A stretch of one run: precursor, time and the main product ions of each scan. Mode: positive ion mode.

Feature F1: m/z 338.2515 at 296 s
171.107 3%
171.136 100%
172.139 13%
321.224 12%
322.228 3%

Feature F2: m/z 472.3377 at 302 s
89.058 4%
133.085 4%
171.136 100%
172.140 12%
453.305 16%
454.307 5%
470.331 11%

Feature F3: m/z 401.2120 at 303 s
97.101 3%
115.960 1%
117.956 1%
129.110 1%
133.968 1%
134.999 2%
149.072 2%
161.130 2%
171.009 1%
205.156 2%
239.162 1%
251.929 1%
254.920 1%
258.100 1%
267.942 1%
275.107 12%
276.115 2%
309.958 1%
325.197 2%
335.953 1%
336.989 1%
339.178 1%
342.226 2%
343.128 2%
343.205 2%
347.985 2%
356.991 2%
357.999 1%
358.175 2%
361.029 2%
363.292 1%
383.161 1%
383.217 1%
399.211 3%
399.345 1%
401.213 100%

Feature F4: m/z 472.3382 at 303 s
89.059 2%
133.084 3%
171.136 100%
172.140 12%
453.305 19%
454.308 5%
470.333 11%

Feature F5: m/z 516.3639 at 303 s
89.059 4%
133.085 3%
171.136 100%
172.140 11%
177.109 3%
497.332 18%
498.336 5%
514.359 23%

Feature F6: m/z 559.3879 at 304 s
89.058 5%
133.085 6%
171.136 100%
172.140 11%
177.110 4%
541.358 26%
542.360 8%
559.387 16%

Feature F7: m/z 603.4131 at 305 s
89.058 5%
133.084 7%
171.136 100%
172.140 11%
177.110 2%
585.384 14%
586.388 5%
603.414 15%

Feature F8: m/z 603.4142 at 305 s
89.058 4%
133.085 7%
171.136 100%
172.140 10%
177.111 3%
585.385 24%
586.387 7%
603.414 24%

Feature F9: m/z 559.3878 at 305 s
89.059 4%
133.084 5%
171.136 100%
172.140 10%
177.111 2%
541.358 19%
542.364 5%
559.388 12%

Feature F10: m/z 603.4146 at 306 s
89.058 6%
133.084 7%
171.136 100%
172.141 10%
177.113 2%
303.216 2%
585.385 25%
586.389 6%
603.415 23%

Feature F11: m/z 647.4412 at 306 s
89.059 6%
133.085 7%
171.136 100%
172.140 11%
177.110 3%
629.411 11%
630.413 3%
647.441 22%

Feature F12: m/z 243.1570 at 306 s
81.069 48%
82.069 5%
85.100 3%
95.073 3%
99.083 2%
99.117 3%
109.098 2%
123.115 100%
124.119 12%
141.129 3%
161.070 3%
166.082 4%
183.137 6%
185.042 4%
201.040 3%
216.100 5%
230.066 4%
236.886 3%
243.155 12%

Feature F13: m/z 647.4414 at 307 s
89.059 6%
133.084 6%
171.136 100%
172.140 11%
177.110 5%
629.410 21%
630.412 6%
647.442 31%

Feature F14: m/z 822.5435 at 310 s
89.062 4%
133.082 5%
171.137 100%
172.139 10%
177.112 6%
215.156 2%
221.129 3%
303.212 2%
545.002 2%
805.525 6%
822.543 53%

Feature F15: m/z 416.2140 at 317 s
85.101 2%
103.050 6%
117.066 3%
119.084 100%
120.085 11%
121.089 3%
135.079 18%
161.129 3%
263.133 2%
357.161 2%
373.132 5%
412.197 3%
414.228 2%
416.211 4%

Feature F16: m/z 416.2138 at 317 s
103.047 4%
107.085 2%
119.084 100%
120.087 14%
135.079 21%
147.065 2%
391.152 3%

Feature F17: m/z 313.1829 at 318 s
79.052 14%
83.083 22%
91.054 28%
105.064 8%
107.050 19%
109.065 15%
136.038 20%
137.098 15%
145.099 8%
147.119 20%
150.091 15%
159.005 23%
185.031 19%
191.109 8%
199.036 18%
203.180 11%
213.053 10%
223.083 19%
236.171 12%
237.177 16%
261.213 8%
295.204 9%
296.173 15%
311.228 12%
313.179 100%

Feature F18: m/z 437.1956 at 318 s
98.986 11%
123.115 8%
133.083 7%
165.109 9%
176.995 7%
177.092 9%
187.147 9%
207.046 8%
215.120 8%
225.060 7%
226.073 10%
257.041 11%
286.963 7%
319.192 7%
321.006 8%
322.257 7%
351.063 8%
352.071 8%
377.219 7%
385.073 7%
391.149 22%
393.146 9%
402.143 11%
408.179 12%
409.160 16%
410.664 7%
412.130 19%
414.158 8%
423.157 15%
423.186 7%
424.184 7%
430.139 7%
430.164 8%
431.173 7%
433.122 7%
437.191 100%

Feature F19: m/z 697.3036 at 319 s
81.067 6%
133.090 6%
169.102 6%
171.128 5%
175.110 5%
183.111 6%
204.070 7%
210.118 9%
215.118 6%
255.168 10%
265.194 5%
277.083 7%
277.182 5%
281.160 6%
393.216 22%
411.230 6%
430.246 6%
431.262 6%
457.226 11%
498.780 6%
517.236 10%
518.262 9%
519.244 8%
524.312 6%
550.673 7%
571.015 6%
577.269 6%
592.353 6%
602.841 7%
621.277 6%
635.314 11%
637.275 25%
638.280 14%
638.314 10%
695.377 6%
697.309 100%

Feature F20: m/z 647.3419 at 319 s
89.054 7%
118.084 8%
130.076 10%
131.079 8%
133.085 24%
141.159 9%
158.111 7%
159.112 9%
177.105 13%
185.130 8%
190.109 8%
225.009 11%
251.146 7%
271.163 18%
306.181 10%
313.061 8%
331.167 8%
335.164 100%
336.168 27%
337.160 7%
350.191 8%
353.177 29%
354.176 9%
371.221 8%
373.144 15%
415.201 13%
445.305 9%
449.240 8%
481.317 12%
540.791 12%
623.527 14%
629.258 8%
644.015 14%
644.392 12%
645.021 9%
645.413 9%

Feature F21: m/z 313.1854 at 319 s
83.086 7%
85.100 17%
91.051 42%
92.058 9%
93.068 9%
95.047 7%
97.061 12%
105.071 9%
124.081 12%
159.107 7%
167.068 9%
171.012 12%
175.140 11%
185.025 21%
225.031 9%
247.200 6%
251.096 7%
253.180 12%
289.050 6%
295.139 14%
313.183 100%

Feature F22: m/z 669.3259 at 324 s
89.059 10%
113.058 5%
117.088 7%
139.074 5%
143.082 5%
144.941 8%
153.125 11%
161.130 6%
221.141 6%
222.141 5%
233.173 4%
255.166 6%
276.163 5%
281.032 5%
298.835 6%
321.150 5%
341.170 6%
343.144 5%
357.043 6%
357.144 100%
358.151 22%
359.142 7%
375.156 12%
416.206 4%
419.217 4%
429.210 5%
453.334 6%
489.336 7%
549.268 7%
565.302 9%
566.270 5%
634.737 5%
647.310 4%
649.130 5%
666.403 6%
667.333 8%

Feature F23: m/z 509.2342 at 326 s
119.077 6%
129.073 8%
134.101 11%
137.127 6%
147.114 11%
149.121 5%
153.047 6%
184.073 6%
201.193 6%
204.816 11%
212.154 9%
215.044 10%
230.162 7%
249.183 13%
255.122 10%
271.138 7%
289.132 6%
295.011 6%
310.062 6%
325.275 6%
329.183 6%
364.205 6%
365.182 8%
369.235 6%
385.726 6%
389.180 8%
391.257 13%
438.183 7%
443.165 7%
447.188 6%
449.215 9%
451.235 7%
469.149 6%
506.290 6%
507.285 10%
509.235 100%

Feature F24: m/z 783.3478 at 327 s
121.064 6%
154.077 7%
161.129 6%
182.107 8%
203.034 6%
221.188 9%
241.173 6%
278.140 6%
281.183 13%
307.192 7%
357.147 7%
369.142 9%
391.345 7%
401.109 6%
414.230 6%
424.214 9%
477.192 6%
478.798 6%
483.228 22%
501.245 6%
543.266 13%
558.056 6%
603.280 7%
604.307 7%
619.853 7%
660.439 7%
663.312 11%
679.289 6%
717.316 6%
723.320 35%
729.538 6%
749.349 6%
766.928 7%
780.944 6%
781.352 9%
783.346 100%

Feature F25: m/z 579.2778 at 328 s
87.043 10%
95.084 8%
119.088 11%
129.070 10%
135.118 9%
149.129 7%
155.142 10%
166.081 8%
174.129 11%
183.111 8%
197.132 11%
207.099 8%
234.934 8%
240.984 8%
250.150 12%
268.122 9%
295.231 9%
302.212 8%
319.214 7%
334.156 8%
382.231 7%
383.257 11%
429.152 9%
442.250 9%
461.245 20%
462.253 11%
483.286 7%
501.269 16%
503.308 8%
515.274 11%
519.251 18%
520.250 7%
525.266 7%
553.628 11%
577.372 8%
579.281 100%

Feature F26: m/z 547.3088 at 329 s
83.048 5%
103.037 6%
119.084 5%
123.078 8%
123.116 4%
133.081 3%
145.104 5%
155.093 4%
159.113 4%
172.121 4%
172.141 6%
175.095 4%
185.114 4%
187.114 4%
201.127 4%
227.204 5%
249.182 4%
258.990 3%
268.967 4%
270.915 4%
305.215 3%
371.158 5%
382.969 6%
387.232 5%
403.185 4%
405.165 3%
411.223 5%
442.195 5%
486.244 5%
499.292 3%
513.335 6%
526.302 5%
541.825 4%
544.362 11%
545.319 5%
547.310 100%

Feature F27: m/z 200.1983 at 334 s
114.968 5%
142.024 10%
158.192 9%
200.198 100%

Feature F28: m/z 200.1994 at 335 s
114.978 19%
128.060 5%
135.116 5%
200.198 100%

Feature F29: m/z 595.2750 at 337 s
98.056 6%
102.064 9%
121.062 6%
133.108 8%
157.103 6%
161.135 6%
175.111 7%
183.167 6%
195.172 6%
199.130 8%
203.106 6%
235.029 8%
249.056 6%
263.179 8%
270.227 7%
273.184 14%
274.184 6%
275.200 17%
280.277 6%
303.140 6%
355.185 12%
373.239 6%
415.208 21%
417.269 8%
423.016 6%
455.253 6%
456.272 7%
475.233 20%
515.329 8%
534.257 6%
535.265 11%
537.306 13%
563.328 6%
592.377 13%
593.319 6%
595.276 100%

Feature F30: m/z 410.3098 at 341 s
133.084 3%
199.167 100%
200.172 12%
371.161 3%
393.285 14%
394.290 5%
410.312 5%

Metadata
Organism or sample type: Homo sapiens
MS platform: maXis impact HD
Study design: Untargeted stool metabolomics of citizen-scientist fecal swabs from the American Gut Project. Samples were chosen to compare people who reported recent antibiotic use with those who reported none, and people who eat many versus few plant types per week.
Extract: 90% ethanol-water
Method: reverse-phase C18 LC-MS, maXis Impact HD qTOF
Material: stool (fecal swab)
Project: American Gut Phase 1 - Metabolomics
